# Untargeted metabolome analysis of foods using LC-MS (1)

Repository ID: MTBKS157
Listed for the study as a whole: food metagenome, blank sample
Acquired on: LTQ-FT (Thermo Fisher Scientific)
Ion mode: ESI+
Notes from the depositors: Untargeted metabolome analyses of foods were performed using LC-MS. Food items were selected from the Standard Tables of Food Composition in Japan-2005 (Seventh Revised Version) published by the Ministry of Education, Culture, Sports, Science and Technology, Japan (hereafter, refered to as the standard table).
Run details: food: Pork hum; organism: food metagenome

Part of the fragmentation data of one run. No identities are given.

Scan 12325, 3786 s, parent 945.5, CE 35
masses <- c(365.3, 421.3, 421.9, 423.4, 439.4, 457.3, 553.5, 571.3, 579.4, 588.3, 597.4, 615.4, 747.4, 764.1)
heights <- c(0.10, 0.46, 0.10, 0.11, 0.47, 0.54, 0.20, 0.22, 0.32, 0.10, 0.38, 1.00, 0.09, 0.09)

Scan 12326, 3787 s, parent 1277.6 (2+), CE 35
masses <- c(1780.7, 1900.9, 1902.7, 1913.0, 1926.3, 1952.3, 1952.9, 1979.7, 1985.7, 1986.5, 1987.7, 1990.0, 1990.7, 1995.6)
heights <- c(0.07, 0.07, 0.06, 0.06, 0.22, 0.09, 0.17, 0.29, 0.07, 1.00, 0.11, 0.08, 0.22, 0.10)

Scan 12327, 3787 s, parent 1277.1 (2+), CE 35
masses <- c(1860.6, 1906.4, 1909.9, 1927.5, 1937.5, 1948.7, 1949.6, 1951.8, 1965.7, 1974.0, 1981.9, 1985.6, 1996.5, 1998.5)
heights <- c(0.31, 0.34, 0.11, 0.11, 0.41, 0.49, 0.49, 0.10, 0.11, 0.39, 0.12, 0.35, 1.00, 0.16)

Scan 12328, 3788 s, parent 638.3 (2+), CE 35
masses <- c(335.3, 351.1, 391.4, 409.1, 464.5, 509.5, 585.4, 620.5, 621.3, 622.3, 630.5, 832.0, 908.2, 1092.9)
heights <- c(1.00, 0.42, 0.22, 0.27, 0.49, 0.24, 0.56, 0.25, 0.32, 0.23, 0.50, 0.33, 0.61, 0.23)

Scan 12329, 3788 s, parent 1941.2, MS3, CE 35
masses <- c(1832.9, 1873.6, 1880.0, 1887.1, 1892.3, 1902.2, 1909.4, 1915.8, 1917.7, 1924.1, 1928.2, 1929.2, 1935.9, 1937.8)
heights <- c(0.15, 0.09, 0.11, 0.38, 0.07, 0.16, 0.10, 0.07, 0.07, 0.18, 0.27, 1.00, 0.13, 0.21)

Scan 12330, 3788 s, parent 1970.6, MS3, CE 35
masses <- c(1814.2, 1859.7, 1916.0, 1932.0, 1937.3, 1938.0, 1941.8, 1946.5, 1949.4, 1950.2, 1953.2, 1955.9, 1957.0, 1958.1)
heights <- c(1.00, 0.19, 0.09, 0.18, 0.13, 0.13, 0.53, 0.23, 0.76, 0.81, 0.45, 0.30, 0.09, 0.07)

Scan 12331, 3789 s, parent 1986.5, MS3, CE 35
masses <- c(1779.9, 1851.2, 1852.6, 1898.7, 1903.5, 1914.9, 1952.2, 1953.6, 1956.0, 1964.6, 1967.2, 1976.6, 1977.7, 1983.8)
heights <- c(0.08, 0.10, 0.08, 0.07, 1.00, 0.07, 0.08, 0.22, 0.06, 0.07, 0.06, 0.07, 0.33, 0.09)

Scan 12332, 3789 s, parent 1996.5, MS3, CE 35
masses <- c(1891.6, 1942.7, 1950.7, 1954.9, 1955.7, 1957.5, 1961.3, 1976.2, 1979.2, 1980.7, 1982.4, 1985.9, 1989.5, 1992.6)
heights <- c(0.49, 0.13, 0.12, 0.12, 0.14, 1.00, 0.15, 0.21, 0.12, 0.17, 0.20, 0.11, 0.36, 0.16)

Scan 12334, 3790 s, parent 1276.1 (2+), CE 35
masses <- c(1917.8, 1919.3, 1929.5, 1933.1, 1935.6, 1938.9, 1946.7, 1967.7, 1969.9, 1971.8, 1977.4, 1981.4, 1993.3, 1996.1)
heights <- c(0.32, 0.30, 0.55, 0.88, 0.24, 0.69, 0.44, 0.54, 0.30, 0.52, 0.77, 1.00, 0.24, 0.73)

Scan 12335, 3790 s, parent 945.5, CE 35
masses <- c(421.4, 439.2, 457.2, 535.2, 553.2, 571.3, 579.5, 588.7, 597.3, 615.3, 633.3, 724.7, 747.1, 765.1)
heights <- c(0.68, 0.64, 1.00, 0.16, 0.41, 0.33, 0.18, 0.17, 0.45, 1.00, 0.14, 0.14, 0.14, 0.38)

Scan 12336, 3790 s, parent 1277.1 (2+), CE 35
masses <- c(1883.2, 1911.3, 1921.9, 1929.2, 1930.3, 1950.4, 1963.4, 1964.7, 1979.4, 1981.2, 1982.4, 1991.5, 1992.3, 1996.3)
heights <- c(0.47, 0.10, 1.00, 0.11, 0.64, 0.17, 0.11, 0.16, 0.48, 0.68, 0.21, 0.23, 0.12, 0.17)

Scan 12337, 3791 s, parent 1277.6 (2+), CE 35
masses <- c(1849.0, 1850.9, 1854.4, 1867.4, 1925.0, 1936.6, 1940.9, 1953.9, 1959.6, 1975.5, 1983.5, 1984.2, 1987.1, 1991.7)
heights <- c(0.29, 0.21, 0.11, 0.13, 0.24, 0.11, 0.16, 1.00, 0.29, 0.33, 0.37, 0.33, 0.14, 0.14)

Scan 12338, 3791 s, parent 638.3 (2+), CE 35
masses <- c(214.7, 384.8, 460.5, 550.6, 562.4, 578.2, 579.2, 580.6, 583.3, 618.4, 621.2, 625.5, 726.4, 1018.8)
heights <- c(0.08, 0.15, 0.06, 0.49, 0.14, 0.34, 0.25, 0.13, 0.11, 0.21, 0.14, 1.00, 0.21, 0.16)

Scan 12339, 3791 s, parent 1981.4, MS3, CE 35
masses <- c(1747.1, 1828.2, 1913.3, 1919.5, 1934.0, 1942.7, 1944.8, 1946.5, 1947.8, 1964.2, 1966.4, 1969.9, 1977.9, 1978.8)
heights <- c(0.18, 0.10, 0.70, 0.15, 0.17, 0.23, 0.07, 0.08, 0.36, 0.18, 0.09, 1.00, 0.27, 0.30)

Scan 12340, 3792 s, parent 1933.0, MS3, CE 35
masses <- c(1751.7, 1794.1, 1843.1, 1862.1, 1866.3, 1868.5, 1878.5, 1899.1, 1904.6, 1907.6, 1919.2, 1922.2, 1928.5, 1929.8)
heights <- c(0.10, 0.06, 0.89, 1.00, 0.12, 0.32, 0.08, 0.08, 0.10, 0.11, 0.07, 0.28, 0.06, 0.14)

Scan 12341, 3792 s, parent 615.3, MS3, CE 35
masses <- c(191.9, 303.1, 314.2, 319.0, 421.2, 439.3, 443.6, 445.3, 471.2, 561.7, 597.5)
heights <- c(0.06, 0.08, 0.25, 0.06, 0.16, 0.14, 0.18, 0.06, 0.15, 0.14, 1.00)

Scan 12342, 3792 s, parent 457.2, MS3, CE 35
masses <- c(176.7, 215.3, 223.2, 227.2, 263.1, 325.2, 409.5, 411.2, 421.2, 425.1, 439.5)
heights <- c(0.07, 0.10, 0.29, 0.28, 0.03, 0.18, 0.05, 0.03, 0.69, 0.07, 1.00)

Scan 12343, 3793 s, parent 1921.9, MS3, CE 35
masses <- c(1801.8, 1809.7, 1858.3, 1863.5, 1869.9, 1874.6, 1877.4, 1886.5, 1890.6, 1895.1, 1898.6, 1910.9, 1912.7, 1921.7)
heights <- c(0.27, 0.09, 0.12, 0.50, 0.09, 0.19, 0.09, 0.17, 1.00, 0.13, 0.17, 0.50, 0.33, 0.45)

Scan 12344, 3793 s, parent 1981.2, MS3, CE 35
masses <- c(1860.7, 1882.6, 1902.3, 1915.0, 1925.2, 1926.4, 1937.4, 1939.6, 1950.2, 1963.8, 1968.5, 1969.8, 1971.0, 1972.3)
heights <- c(0.05, 0.07, 0.11, 0.12, 0.13, 0.07, 0.17, 0.06, 1.00, 0.18, 0.08, 0.10, 0.06, 0.05)

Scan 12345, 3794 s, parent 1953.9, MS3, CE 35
masses <- c(1777.4, 1812.1, 1857.9, 1880.8, 1889.6, 1899.2, 1902.3, 1912.3, 1920.7, 1929.8, 1930.7, 1931.6, 1943.6, 1947.0)
heights <- c(0.46, 0.30, 0.71, 0.60, 0.28, 0.29, 0.74, 0.27, 0.78, 1.00, 0.37, 0.27, 0.47, 0.53)

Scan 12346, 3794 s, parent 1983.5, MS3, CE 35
masses <- c(1788.8, 1851.3, 1904.2, 1916.6, 1921.5, 1927.7, 1928.7, 1941.4, 1947.7, 1959.3, 1971.7, 1976.5, 1978.3, 1980.5)
heights <- c(0.23, 0.19, 0.17, 0.11, 0.30, 0.65, 0.27, 0.11, 0.36, 0.28, 0.10, 0.13, 0.24, 1.00)

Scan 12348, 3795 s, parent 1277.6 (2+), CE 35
masses <- c(1928.0, 1929.9, 1934.4, 1941.2, 1944.9, 1962.1, 1967.5, 1979.9, 1982.0, 1985.4, 1988.3, 1990.5, 1995.1, 1997.0)
heights <- c(0.15, 0.08, 0.16, 0.16, 0.25, 0.12, 1.00, 0.16, 0.43, 0.05, 0.39, 0.05, 0.09, 0.07)

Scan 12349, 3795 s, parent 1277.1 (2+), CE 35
masses <- c(1933.1, 1951.7, 1952.4, 1954.9, 1962.5, 1971.9, 1974.5, 1977.0, 1979.2, 1987.4, 1989.4, 1990.6, 1993.9, 1998.4)
heights <- c(0.16, 0.37, 0.19, 0.22, 0.13, 0.24, 0.48, 1.00, 0.18, 0.96, 0.23, 0.17, 0.29, 0.18)

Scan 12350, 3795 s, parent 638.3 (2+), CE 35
masses <- c(388.4, 431.7, 509.5, 602.2, 620.3, 760.9, 844.6, 1242.2)
heights <- c(0.08, 0.79, 0.70, 0.25, 0.45, 0.13, 1.00, 0.11)

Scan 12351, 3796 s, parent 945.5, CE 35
masses <- c(285.5, 404.4, 421.4, 439.4, 500.6, 554.1, 572.3, 581.7, 597.3, 606.5, 615.4, 616.4, 890.2, 902.1)
heights <- c(0.41, 0.08, 0.96, 0.80, 0.13, 0.31, 0.08, 0.07, 0.25, 0.06, 0.06, 1.00, 0.45, 0.41)

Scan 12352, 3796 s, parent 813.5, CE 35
masses <- c(365.3, 439.2, 440.3, 441.5, 457.2, 458.4, 459.5, 598.2, 599.4, 615.6, 616.5, 617.6, 632.8, 633.8)
heights <- c(0.12, 0.48, 0.46, 0.28, 0.39, 0.80, 0.32, 0.12, 0.40, 0.29, 1.00, 0.88, 0.14, 0.16)

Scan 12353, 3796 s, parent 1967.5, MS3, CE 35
masses <- c(1873.1, 1877.2, 1916.4, 1920.6, 1925.4, 1934.2, 1938.6, 1941.1, 1941.7, 1949.2, 1950.9, 1954.3, 1957.1, 1962.6)
heights <- c(0.20, 1.00, 0.15, 0.45, 0.27, 0.72, 0.17, 0.35, 0.25, 0.21, 0.20, 0.30, 0.19, 0.18)

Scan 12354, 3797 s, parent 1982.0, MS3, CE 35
masses <- c(1852.6, 1917.6, 1928.7, 1940.1, 1946.8, 1948.5, 1954.9, 1958.0, 1963.7, 1965.0, 1968.0, 1973.9, 1975.9, 1982.3)
heights <- c(0.45, 0.63, 0.90, 0.74, 1.00, 0.24, 0.97, 0.69, 0.20, 0.71, 0.37, 0.52, 0.64, 0.72)

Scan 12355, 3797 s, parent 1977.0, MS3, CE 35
masses <- c(1764.7, 1854.3, 1882.5, 1885.2, 1900.3, 1902.6, 1929.8, 1949.6, 1951.0, 1957.1, 1960.6, 1961.6, 1964.4, 1977.1)
heights <- c(0.09, 0.94, 0.09, 0.09, 0.16, 0.35, 0.14, 0.23, 0.27, 0.14, 0.24, 0.09, 1.00, 0.30)

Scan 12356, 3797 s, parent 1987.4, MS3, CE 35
masses <- c(1879.8, 1914.7, 1916.9, 1932.7, 1938.7, 1943.7, 1951.7, 1953.1, 1955.7, 1962.5, 1969.1, 1980.7, 1984.0, 1984.7)
heights <- c(0.22, 0.55, 0.53, 0.28, 0.84, 0.24, 0.49, 0.26, 0.25, 0.32, 0.24, 0.57, 1.00, 0.35)

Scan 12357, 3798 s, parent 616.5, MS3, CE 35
masses <- c(330.2, 536.3, 580.3, 598.6)
heights <- c(0.25, 0.72, 1.00, 0.35)

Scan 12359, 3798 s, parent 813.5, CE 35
masses <- c(338.9, 351.2, 365.2, 381.3, 399.1, 421.4, 439.3, 457.3, 579.4, 597.3, 614.8, 615.4, 633.1, 651.1)
heights <- c(0.02, 0.03, 0.02, 0.07, 0.03, 0.35, 0.68, 0.93, 0.16, 0.30, 0.09, 1.00, 0.24, 0.05)

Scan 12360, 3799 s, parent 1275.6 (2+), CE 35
masses <- c(1895.4, 1910.7, 1922.1, 1925.4, 1936.5, 1947.2, 1958.9, 1962.6, 1967.6, 1972.6, 1975.7, 1983.3, 1987.5, 1993.3)
heights <- c(0.16, 0.79, 0.09, 0.33, 1.00, 0.13, 0.14, 0.09, 0.25, 0.24, 0.35, 0.09, 0.20, 0.16)

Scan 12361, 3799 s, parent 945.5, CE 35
masses <- c(421.4, 422.4, 439.3, 440.3, 457.2, 458.2, 500.5, 571.1, 573.3, 579.5, 597.4, 615.2, 616.3, 747.4)
heights <- c(0.17, 0.08, 0.66, 0.19, 0.33, 0.12, 0.08, 0.26, 0.09, 0.09, 0.39, 1.00, 0.35, 0.13)

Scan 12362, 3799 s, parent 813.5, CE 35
masses <- c(421.3, 439.2, 440.5, 441.4, 457.5, 458.4, 459.4, 579.4, 599.2, 599.8, 615.7, 616.4, 617.3, 671.4)
heights <- c(0.29, 0.60, 0.78, 0.49, 0.32, 0.82, 0.75, 0.37, 0.45, 0.23, 0.36, 0.57, 1.00, 0.23)

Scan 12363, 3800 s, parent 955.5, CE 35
masses <- c(266.5, 273.2, 453.4, 635.6, 809.3, 867.3, 931.1, 933.9, 937.8)
heights <- c(0.70, 0.25, 0.35, 0.95, 1.00, 0.41, 0.93, 0.34, 0.66)

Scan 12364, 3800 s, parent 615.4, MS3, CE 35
masses <- c(211.1, 263.4, 289.2, 325.4, 331.1, 351.4, 365.4, 419.5, 421.2, 439.3, 561.5, 579.5, 585.2, 597.5)
heights <- c(0.06, 0.08, 0.08, 0.06, 0.08, 0.15, 0.12, 0.07, 0.39, 0.39, 0.09, 1.00, 0.06, 0.68)

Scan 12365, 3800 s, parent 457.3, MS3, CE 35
masses <- c(183.4, 231.3, 263.1, 273.3, 283.2, 285.5, 317.4, 323.6, 369.3, 381.7, 409.5, 411.6, 421.5, 439.4)
heights <- c(0.06, 0.09, 0.08, 0.06, 0.10, 0.06, 0.06, 0.10, 0.13, 0.12, 0.10, 0.35, 0.58, 1.00)

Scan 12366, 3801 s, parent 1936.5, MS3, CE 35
masses <- c(1820.5, 1880.6, 1901.6, 1902.4, 1910.6, 1915.3, 1916.3, 1916.9, 1921.4, 1922.4, 1923.9, 1926.1, 1928.0, 1934.2)
heights <- c(0.38, 0.06, 0.18, 1.00, 0.07, 0.37, 0.07, 0.08, 0.28, 0.15, 0.19, 0.06, 0.25, 0.29)

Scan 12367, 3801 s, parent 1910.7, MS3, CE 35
masses <- c(1714.6, 1755.4, 1781.4, 1821.4, 1828.7, 1831.6, 1857.4, 1868.9, 1871.9, 1884.4, 1888.5, 1895.1, 1906.6, 1908.6)
heights <- c(0.04, 0.03, 0.04, 0.06, 0.08, 0.40, 0.31, 0.09, 0.05, 0.04, 0.04, 0.19, 1.00, 0.10)

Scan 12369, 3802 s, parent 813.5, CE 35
masses <- c(321.0, 365.2, 381.3, 399.2, 421.5, 439.4, 457.3, 579.3, 597.3, 615.3, 633.2, 651.2, 794.3, 795.2)
heights <- c(0.02, 0.04, 0.02, 0.04, 0.23, 0.62, 0.73, 0.10, 0.36, 1.00, 0.24, 0.03, 0.02, 0.03)

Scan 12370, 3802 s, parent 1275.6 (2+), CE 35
masses <- c(1852.5, 1952.3, 1969.5, 1971.2, 1975.2, 1976.9, 1979.6, 1982.2, 1983.0, 1984.2, 1987.0, 1991.6, 1994.7, 1999.5)
heights <- c(0.11, 0.47, 1.00, 0.18, 0.52, 0.50, 0.14, 0.13, 0.16, 0.20, 0.22, 0.32, 0.44, 0.15)

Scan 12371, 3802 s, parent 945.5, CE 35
masses <- c(421.6, 422.4, 423.4, 439.4, 457.3, 458.2, 536.8, 597.3, 598.4, 615.4, 616.2, 747.5, 765.0, 910.3)
heights <- c(0.36, 0.28, 0.22, 0.47, 0.78, 0.46, 0.23, 0.52, 1.00, 0.86, 0.90, 0.19, 0.41, 0.29)

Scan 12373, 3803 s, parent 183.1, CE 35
masses <- c(128.9, 146.9, 164.9)
heights <- c(0.11, 0.52, 1.00)

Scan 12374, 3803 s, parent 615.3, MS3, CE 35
masses <- c(193.3, 220.3, 225.0, 251.0, 263.4, 273.4, 302.9, 403.5, 421.4, 505.3, 539.7, 561.5, 579.5, 597.5)
heights <- c(0.15, 0.09, 0.06, 0.09, 0.08, 0.07, 0.08, 0.11, 0.13, 0.05, 0.09, 0.08, 0.33, 1.00)

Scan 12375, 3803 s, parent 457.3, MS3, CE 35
masses <- c(193.1, 199.2, 215.2, 231.1, 255.2, 259.1, 271.4, 311.3, 317.1, 381.2, 409.1, 411.3, 421.3, 439.5)
heights <- c(0.25, 0.09, 0.33, 0.58, 0.53, 0.13, 0.07, 0.36, 0.07, 0.27, 0.14, 0.97, 0.71, 1.00)

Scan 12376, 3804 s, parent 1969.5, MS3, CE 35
masses <- c(1880.9, 1903.8, 1914.0, 1917.8, 1923.0, 1925.4, 1940.0, 1949.6, 1951.4, 1957.7, 1959.4, 1961.6, 1963.7, 1969.8)
heights <- c(0.06, 0.10, 0.06, 0.07, 0.06, 0.22, 0.34, 0.21, 0.14, 0.14, 0.07, 0.06, 1.00, 0.08)

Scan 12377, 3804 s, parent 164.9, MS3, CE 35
masses <- c(69.0, 111.0, 129.0, 147.0)
heights <- c(0.03, 0.02, 0.25, 1.00)

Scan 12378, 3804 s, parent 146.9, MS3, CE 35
masses <- c(68.9, 86.6, 103.1, 110.9, 128.8)
heights <- c(0.74, 0.06, 0.13, 0.09, 1.00)

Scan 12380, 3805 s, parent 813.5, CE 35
masses <- c(273.5, 381.3, 391.1, 420.9, 421.6, 439.3, 457.4, 487.4, 579.5, 597.5, 615.4, 633.2, 651.2, 702.9)
heights <- c(0.02, 0.04, 0.02, 0.03, 0.19, 0.59, 0.79, 0.03, 0.11, 0.25, 1.00, 0.15, 0.03, 0.02)

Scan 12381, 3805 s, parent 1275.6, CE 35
masses <- c(559.8, 835.7, 1043.4, 1196.6)
heights <- c(0.16, 0.09, 0.12, 1.00)

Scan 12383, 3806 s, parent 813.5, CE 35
masses <- c(283.2, 285.2, 421.3, 422.6, 439.3, 440.3, 457.2, 458.3, 597.4, 615.3, 616.3, 633.2, 634.3, 755.8)
heights <- c(0.13, 0.12, 0.34, 0.12, 1.00, 0.52, 0.80, 0.44, 0.29, 0.87, 0.83, 0.18, 0.26, 0.29)

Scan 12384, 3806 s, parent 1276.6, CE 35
masses <- c(658.4, 847.1, 869.2, 876.3, 1065.2, 1065.9, 1187.2)
heights <- c(0.16, 0.65, 0.34, 0.13, 0.18, 1.00, 0.49)

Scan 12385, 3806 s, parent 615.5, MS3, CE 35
masses <- c(245.1, 254.9, 257.1, 303.4, 317.3, 351.5, 363.4, 419.4, 421.3, 436.4, 439.5, 441.5, 456.7, 597.2)
heights <- c(0.07, 0.14, 0.15, 0.08, 0.09, 0.12, 0.15, 0.20, 0.33, 0.16, 0.51, 0.24, 0.10, 1.00)

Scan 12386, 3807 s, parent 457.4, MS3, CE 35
masses <- c(138.6, 219.3, 233.3, 257.2, 263.1, 287.2, 409.2, 411.7, 421.5, 439.5)
heights <- c(0.24, 0.19, 0.23, 0.10, 0.33, 0.08, 0.23, 0.38, 1.00, 0.73)

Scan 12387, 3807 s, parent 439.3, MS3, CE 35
masses <- c(135.0, 145.5, 205.1, 229.2, 243.3, 261.2, 379.3, 421.5)
heights <- c(0.07, 0.14, 0.08, 0.09, 0.20, 0.23, 0.07, 1.00)

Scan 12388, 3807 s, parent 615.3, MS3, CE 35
masses <- c(243.7, 261.4, 292.6, 359.1, 363.3, 510.5)
heights <- c(0.28, 1.00, 0.16, 0.23, 0.57, 0.23)

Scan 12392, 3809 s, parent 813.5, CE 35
masses <- c(339.3, 421.5, 422.5, 439.4, 440.3, 457.3, 458.5, 579.6, 597.8, 615.4, 616.3, 633.2, 634.1, 796.3)
heights <- c(0.12, 0.41, 0.29, 0.34, 0.24, 0.68, 0.84, 0.20, 0.52, 1.00, 0.91, 0.45, 0.30, 0.17)

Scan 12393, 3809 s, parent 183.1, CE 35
masses <- c(128.9, 146.8, 164.9)
heights <- c(0.09, 0.44, 1.00)

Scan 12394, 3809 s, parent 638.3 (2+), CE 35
masses <- c(294.2, 379.1, 397.2, 423.6, 464.3, 499.1, 551.2, 573.6, 597.9, 600.0, 793.9, 1010.4, 1023.3, 1146.8)
heights <- c(0.13, 0.12, 0.10, 0.10, 0.22, 0.27, 0.67, 0.23, 1.00, 0.37, 0.15, 0.16, 0.37, 0.13)

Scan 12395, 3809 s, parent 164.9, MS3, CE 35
masses <- c(68.7, 129.0, 146.9)
heights <- c(0.02, 0.40, 1.00)

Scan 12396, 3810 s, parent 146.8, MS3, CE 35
masses <- c(68.9, 70.8, 90.9, 101.1, 111.0, 129.1)
heights <- c(1.00, 0.13, 0.08, 0.04, 0.09, 0.40)

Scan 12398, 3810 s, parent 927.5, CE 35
masses <- c(346.6, 386.3, 448.4, 541.2, 615.2, 654.1, 753.2, 814.6, 828.7, 864.8, 865.5, 883.5, 896.2, 909.3)
heights <- c(0.06, 0.35, 0.17, 0.10, 0.14, 0.12, 0.15, 0.54, 0.31, 1.00, 0.16, 0.50, 0.46, 0.34)

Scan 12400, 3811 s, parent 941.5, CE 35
masses <- c(514.6, 629.2, 682.0, 761.1, 763.4, 764.2, 795.5, 806.8, 859.9, 865.6, 882.2, 923.1, 924.1, 925.6)
heights <- c(0.37, 0.36, 0.20, 0.15, 0.23, 0.21, 0.21, 1.00, 0.23, 0.17, 0.18, 0.74, 0.19, 0.39)

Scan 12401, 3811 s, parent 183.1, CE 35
masses <- c(128.9, 146.9, 164.9)
heights <- c(0.10, 0.51, 1.00)

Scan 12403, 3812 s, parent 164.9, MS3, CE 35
masses <- c(68.9, 82.8, 110.8, 129.0, 146.4, 147.1)
heights <- c(0.03, 0.02, 0.13, 0.49, 0.60, 1.00)

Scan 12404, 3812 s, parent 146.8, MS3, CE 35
masses <- c(68.9, 128.9)
heights <- c(1.00, 0.31)

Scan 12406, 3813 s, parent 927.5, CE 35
masses <- c(583.9, 819.0, 845.6)
heights <- c(0.17, 0.56, 1.00)

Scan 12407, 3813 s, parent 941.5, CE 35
masses <- c(504.0, 599.3, 673.4, 771.6, 898.9)
heights <- c(1.00, 0.19, 0.96, 0.17, 0.89)

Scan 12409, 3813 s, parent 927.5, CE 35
masses <- c(245.6, 299.2, 300.2, 325.3, 420.2, 440.2, 566.4, 611.0, 781.7, 850.6, 901.4, 905.4, 908.6, 910.5)
heights <- c(0.37, 0.25, 0.23, 0.34, 0.36, 0.22, 0.54, 0.15, 1.00, 0.42, 0.63, 0.30, 0.85, 0.88)

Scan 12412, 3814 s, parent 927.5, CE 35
masses <- c(401.4, 534.7, 579.8, 602.1, 706.5, 733.2, 761.8, 883.2, 889.5, 896.0, 908.2)
heights <- c(0.08, 0.08, 0.38, 0.17, 0.11, 0.35, 0.48, 0.14, 0.04, 0.22, 1.00)

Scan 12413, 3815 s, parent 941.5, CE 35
masses <- c(420.0, 624.6, 820.9, 827.8, 842.5, 849.3, 855.6, 881.9, 897.9, 906.0, 914.4, 923.4)
heights <- c(0.20, 0.11, 0.21, 0.08, 1.00, 0.14, 0.32, 0.19, 0.19, 0.55, 0.10, 0.14)

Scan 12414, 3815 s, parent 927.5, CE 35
masses <- c(345.3, 420.5, 525.4, 795.3, 883.1, 888.3, 910.1)
heights <- c(0.61, 1.00, 0.28, 0.62, 0.26, 0.59, 0.88)

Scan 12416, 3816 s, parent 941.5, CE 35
masses <- c(432.1, 844.6, 848.0, 874.7, 907.4)
heights <- c(0.56, 0.91, 0.19, 1.00, 0.18)

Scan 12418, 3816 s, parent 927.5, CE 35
masses <- c(325.4, 396.4, 508.7, 515.2, 533.5, 548.2, 612.0, 620.4, 763.8, 782.0, 796.1, 819.9, 908.6, 910.3)
heights <- c(0.30, 0.39, 0.16, 0.10, 0.25, 0.14, 0.14, 0.15, 0.13, 0.12, 0.14, 0.45, 0.25, 1.00)

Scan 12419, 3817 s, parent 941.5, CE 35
masses <- c(701.1, 752.8, 754.3, 756.3, 778.0, 829.2, 906.7, 917.8, 924.6)
heights <- c(0.72, 0.23, 0.46, 0.29, 0.81, 0.45, 0.77, 1.00, 0.48)

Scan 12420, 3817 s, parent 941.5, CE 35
masses <- c(317.2, 636.5, 683.6, 791.9, 796.5)
heights <- c(0.21, 0.59, 0.13, 0.76, 1.00)

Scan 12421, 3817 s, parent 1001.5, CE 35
masses <- c(606.0, 640.5, 685.9, 700.7, 919.3, 927.9)
heights <- c(0.42, 0.26, 0.16, 1.00, 0.83, 0.26)

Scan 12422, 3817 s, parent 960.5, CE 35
masses <- c(347.7, 634.3, 673.3, 738.9, 900.2, 900.8, 921.4, 942.9)
heights <- c(0.14, 0.51, 0.42, 0.09, 0.35, 0.08, 1.00, 0.75)

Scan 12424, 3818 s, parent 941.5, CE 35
masses <- c(886.3, 899.3, 910.7)
heights <- c(0.73, 0.13, 1.00)

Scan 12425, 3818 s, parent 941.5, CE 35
masses <- c(383.0, 435.2, 483.3, 597.3, 835.2, 862.9)
heights <- c(0.15, 0.11, 0.30, 0.15, 1.00, 0.08)

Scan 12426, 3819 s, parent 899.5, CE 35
masses <- c(326.8, 842.6, 881.2)
heights <- c(0.11, 0.74, 1.00)

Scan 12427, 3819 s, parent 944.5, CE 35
masses <- c(749.2, 817.6, 827.3, 829.7, 885.2, 899.1, 918.2)
heights <- c(0.49, 0.64, 0.82, 0.27, 0.43, 0.73, 1.00)

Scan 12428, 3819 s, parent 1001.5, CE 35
masses <- c(649.6, 677.3, 728.2, 941.8, 945.8, 947.4, 972.9, 973.9)
heights <- c(0.26, 0.31, 0.20, 0.55, 0.62, 0.91, 1.00, 0.64)

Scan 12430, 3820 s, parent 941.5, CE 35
masses <- c(289.6, 456.0, 598.5, 616.5, 722.5, 796.1, 854.4, 882.7, 893.0, 906.6)
heights <- c(0.24, 0.10, 0.21, 0.21, 0.20, 0.52, 0.13, 0.07, 1.00, 0.62)

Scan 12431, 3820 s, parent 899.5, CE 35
masses <- c(247.3, 253.7, 275.2, 457.3, 647.5, 737.6)
heights <- c(0.70, 0.98, 0.61, 1.00, 0.35, 0.65)

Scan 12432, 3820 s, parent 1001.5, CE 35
masses <- c(670.9, 752.8, 815.4, 846.8, 881.4, 903.8, 924.4)
heights <- c(0.21, 1.00, 0.32, 0.20, 0.36, 0.47, 0.15)

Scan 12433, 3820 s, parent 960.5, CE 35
masses <- c(424.2, 486.3, 500.8, 526.7, 581.6, 612.5, 632.3, 637.3, 672.3, 768.1, 813.4, 840.6, 900.2, 900.9)
heights <- c(0.60, 0.71, 0.44, 0.30, 0.27, 0.25, 0.49, 0.43, 0.50, 0.27, 0.40, 0.30, 1.00, 0.56)

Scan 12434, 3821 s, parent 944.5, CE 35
masses <- c(297.3, 566.5, 649.1, 750.4, 760.0, 771.0, 816.3, 828.5, 835.4, 852.9, 860.0, 890.6, 898.6, 927.3)
heights <- c(0.39, 0.73, 0.62, 0.30, 0.32, 0.87, 0.36, 0.43, 0.51, 0.41, 1.00, 0.36, 0.55, 0.34)

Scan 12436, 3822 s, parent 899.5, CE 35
masses <- c(442.8, 478.6, 643.8, 845.6, 862.3, 863.6)
heights <- c(0.62, 0.12, 0.72, 0.79, 0.15, 1.00)

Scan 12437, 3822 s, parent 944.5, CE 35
masses <- c(729.6, 864.2, 906.7, 926.7)
heights <- c(0.86, 0.73, 1.00, 0.20)
